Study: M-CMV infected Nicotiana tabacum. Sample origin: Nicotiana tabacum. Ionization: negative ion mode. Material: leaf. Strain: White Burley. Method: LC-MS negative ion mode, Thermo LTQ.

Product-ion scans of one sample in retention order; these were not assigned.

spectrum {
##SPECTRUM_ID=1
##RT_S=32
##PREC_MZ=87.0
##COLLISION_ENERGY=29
85.8:9
86.7:100
}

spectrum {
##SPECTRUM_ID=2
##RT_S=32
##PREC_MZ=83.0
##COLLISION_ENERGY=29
81.6:7
82.7:100
}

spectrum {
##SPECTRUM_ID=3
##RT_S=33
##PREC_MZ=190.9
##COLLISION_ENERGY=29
110.8:100
172.8:33
}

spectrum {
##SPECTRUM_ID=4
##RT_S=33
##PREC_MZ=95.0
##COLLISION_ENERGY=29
58.8:3
63.9:2
85.8:3
86.9:1
94.9:100
}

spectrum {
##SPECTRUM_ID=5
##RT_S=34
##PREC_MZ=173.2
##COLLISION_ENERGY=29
110.9:49
128.9:100
}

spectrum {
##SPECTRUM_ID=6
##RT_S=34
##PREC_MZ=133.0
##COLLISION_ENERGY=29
115.0:15
132.8:100
}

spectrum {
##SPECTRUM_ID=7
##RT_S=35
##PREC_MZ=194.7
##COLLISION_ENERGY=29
96.8:100
132.9:68
}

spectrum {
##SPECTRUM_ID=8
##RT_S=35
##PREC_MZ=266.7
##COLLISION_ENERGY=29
132.9:100
}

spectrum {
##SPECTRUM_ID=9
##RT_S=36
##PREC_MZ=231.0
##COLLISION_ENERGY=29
96.7:100
132.7:10
}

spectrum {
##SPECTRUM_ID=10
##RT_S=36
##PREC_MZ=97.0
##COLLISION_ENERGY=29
96.8:100
}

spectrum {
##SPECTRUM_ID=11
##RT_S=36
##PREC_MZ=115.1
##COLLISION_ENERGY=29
71.0:4
114.9:100
}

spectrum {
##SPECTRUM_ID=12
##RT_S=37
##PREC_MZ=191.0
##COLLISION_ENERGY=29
110.8:100
172.9:28
}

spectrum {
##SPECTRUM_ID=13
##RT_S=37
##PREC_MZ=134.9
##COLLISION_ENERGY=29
88.9:1
90.9:1
115.8:9
116.9:3
134.8:100
}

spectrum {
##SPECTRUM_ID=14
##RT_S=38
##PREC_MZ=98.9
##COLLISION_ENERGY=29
54.8:2
98.7:100
}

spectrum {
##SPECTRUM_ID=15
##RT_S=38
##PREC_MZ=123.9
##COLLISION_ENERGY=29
61.8:75
79.7:54
123.9:100
}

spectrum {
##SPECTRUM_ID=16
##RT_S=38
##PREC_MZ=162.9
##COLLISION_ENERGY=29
61.7:39
117.8:100
118.9:5
163.0:90
}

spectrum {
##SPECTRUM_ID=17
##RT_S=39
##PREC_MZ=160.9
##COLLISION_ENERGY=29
116.8:100
}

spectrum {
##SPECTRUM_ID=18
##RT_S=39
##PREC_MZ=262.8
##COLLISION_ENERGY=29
161.8:28
162.9:97
199.9:11
216.6:7
217.6:64
218.7:100
243.7:12
244.7:5
}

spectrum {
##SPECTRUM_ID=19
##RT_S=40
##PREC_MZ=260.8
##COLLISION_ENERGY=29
160.8:24
190.8:6
199.0:26
204.9:10
215.3:5
216.6:100
242.0:14
242.7:73
260.9:12
}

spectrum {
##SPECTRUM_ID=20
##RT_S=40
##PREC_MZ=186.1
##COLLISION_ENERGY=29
88.9:6
89.8:7
90.8:20
91.9:27
92.8:23
110.6:4
115.9:16
116.9:13
121.9:13
123.0:15
124.0:61
124.9:8
134.9:11
135.9:8
146.0:10
147.1:48
147.9:46
149.0:15
153.8:5
155.0:11
155.9:5
166.0:27
167.0:100
167.9:55
}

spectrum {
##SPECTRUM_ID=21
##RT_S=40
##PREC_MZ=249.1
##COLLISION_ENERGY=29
119.5:18
123.9:6
136.8:38
145.2:21
145.8:4
147.0:9
151.0:7
158.9:14
163.2:9
163.8:15
165.5:13
174.0:6
175.9:16
179.0:22
185.1:32
186.1:37
187.0:26
201.0:86
204.8:18
211.0:57
212.8:6
215.9:13
220.1:8
222.0:7
227.1:25
230.0:6
230.8:100
249.0:11
}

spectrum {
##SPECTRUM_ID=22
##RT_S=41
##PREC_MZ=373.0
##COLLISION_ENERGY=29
123.8:6
167.0:5
184.1:5
185.0:31
186.0:100
311.0:9
}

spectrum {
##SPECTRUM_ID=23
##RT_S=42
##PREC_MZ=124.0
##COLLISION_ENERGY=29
61.7:100
79.5:73
103.8:5
104.7:13
123.8:12
}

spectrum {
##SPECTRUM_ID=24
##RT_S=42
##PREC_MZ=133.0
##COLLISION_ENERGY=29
115.0:15
132.9:100
}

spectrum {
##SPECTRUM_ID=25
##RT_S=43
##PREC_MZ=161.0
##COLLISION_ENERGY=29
116.8:100
}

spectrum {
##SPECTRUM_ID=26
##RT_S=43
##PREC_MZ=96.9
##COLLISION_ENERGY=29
52.7:2
96.8:100
}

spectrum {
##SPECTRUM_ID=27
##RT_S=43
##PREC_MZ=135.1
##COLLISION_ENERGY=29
74.7:5
88.9:7
90.7:72
115.7:15
116.8:15
134.9:100
}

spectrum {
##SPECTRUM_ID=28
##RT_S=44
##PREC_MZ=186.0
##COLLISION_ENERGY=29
88.8:5
89.7:7
90.8:16
91.8:24
92.7:20
100.8:5
110.8:5
114.7:5
115.8:11
116.9:12
121.9:12
123.0:14
123.9:40
125.0:7
134.8:7
135.8:8
146.0:10
146.9:47
148.1:38
149.0:13
154.0:6
155.0:10
155.9:5
166.0:34
166.9:100
168.0:77
169.0:4
}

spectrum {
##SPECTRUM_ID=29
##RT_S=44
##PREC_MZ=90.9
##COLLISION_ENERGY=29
88.9:1
90.8:100
}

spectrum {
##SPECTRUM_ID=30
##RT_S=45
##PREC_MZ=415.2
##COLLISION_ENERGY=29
124.8:12
130.9:9
142.9:25
160.9:23
178.8:88
184.8:5
221.0:18
235.0:100
253.0:73
263.0:22
280.9:7
287.1:32
305.1:42
323.0:21
397.1:23
}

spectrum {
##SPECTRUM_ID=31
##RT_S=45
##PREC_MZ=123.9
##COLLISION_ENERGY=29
61.9:100
79.7:78
123.8:90
}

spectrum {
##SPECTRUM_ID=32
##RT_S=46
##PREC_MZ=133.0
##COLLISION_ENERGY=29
114.8:19
132.7:100
}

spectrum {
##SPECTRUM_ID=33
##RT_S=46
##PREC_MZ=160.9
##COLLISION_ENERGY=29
116.7:100
}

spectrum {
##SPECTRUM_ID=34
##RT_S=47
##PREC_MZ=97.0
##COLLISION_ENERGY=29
52.7:2
96.6:100
}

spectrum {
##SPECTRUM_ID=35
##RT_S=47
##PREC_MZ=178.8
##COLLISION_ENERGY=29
88.8:6
118.8:5
134.7:100
142.9:10
160.9:22
}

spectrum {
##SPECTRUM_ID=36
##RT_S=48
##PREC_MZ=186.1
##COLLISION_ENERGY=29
88.9:6
89.9:11
90.9:22
91.8:29
92.8:19
93.9:5
100.7:6
103.8:6
111.1:6
115.9:18
117.0:15
121.9:17
123.0:18
123.8:45
124.9:15
134.1:5
134.9:13
136.0:10
140.9:11
146.7:64
147.8:46
149.0:14
153.9:5
154.9:13
165.9:38
166.8:100
167.9:77
169.0:7
}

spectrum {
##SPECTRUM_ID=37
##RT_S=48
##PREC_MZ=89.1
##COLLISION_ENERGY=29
74.9:100
}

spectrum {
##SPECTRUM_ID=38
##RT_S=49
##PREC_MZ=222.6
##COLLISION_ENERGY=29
121.9:8
160.0:4
178.3:25
178.9:100
204.1:4
204.9:7
222.9:16
}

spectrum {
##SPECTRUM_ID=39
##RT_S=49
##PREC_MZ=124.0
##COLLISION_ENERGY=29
61.8:100
79.7:77
123.8:27
}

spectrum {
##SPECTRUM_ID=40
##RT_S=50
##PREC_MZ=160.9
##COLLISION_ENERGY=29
116.8:100
}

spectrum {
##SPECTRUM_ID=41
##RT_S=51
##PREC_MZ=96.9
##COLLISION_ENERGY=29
52.7:2
96.7:100
}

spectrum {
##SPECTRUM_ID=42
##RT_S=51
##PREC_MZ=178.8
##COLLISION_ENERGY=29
134.6:100
142.8:5
160.8:12
}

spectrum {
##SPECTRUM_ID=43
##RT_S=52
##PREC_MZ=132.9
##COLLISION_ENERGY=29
114.9:27
132.9:100
}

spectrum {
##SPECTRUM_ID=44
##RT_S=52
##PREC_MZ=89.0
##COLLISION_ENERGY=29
58.9:1
88.8:100
}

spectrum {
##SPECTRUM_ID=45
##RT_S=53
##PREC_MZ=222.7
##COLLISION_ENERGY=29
178.1:16
178.8:100
200.1:5
209.0:6
222.7:14
}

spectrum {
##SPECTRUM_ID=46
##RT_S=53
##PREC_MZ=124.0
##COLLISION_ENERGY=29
61.6:100
79.0:10
79.7:61
123.8:11
}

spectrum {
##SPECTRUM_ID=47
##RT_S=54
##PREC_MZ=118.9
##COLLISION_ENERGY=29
58.8:7
73.6:14
74.8:40
76.8:2
90.3:5
100.9:22
118.8:100
}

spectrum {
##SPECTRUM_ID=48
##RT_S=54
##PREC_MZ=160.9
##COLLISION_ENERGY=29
116.7:100
}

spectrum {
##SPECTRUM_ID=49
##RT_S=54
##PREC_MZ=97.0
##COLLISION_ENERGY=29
52.7:2
96.7:100
}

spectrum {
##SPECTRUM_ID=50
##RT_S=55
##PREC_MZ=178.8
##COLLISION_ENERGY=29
134.7:100
160.9:10
}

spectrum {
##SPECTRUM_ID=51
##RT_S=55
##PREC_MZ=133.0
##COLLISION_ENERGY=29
114.7:28
132.8:100
}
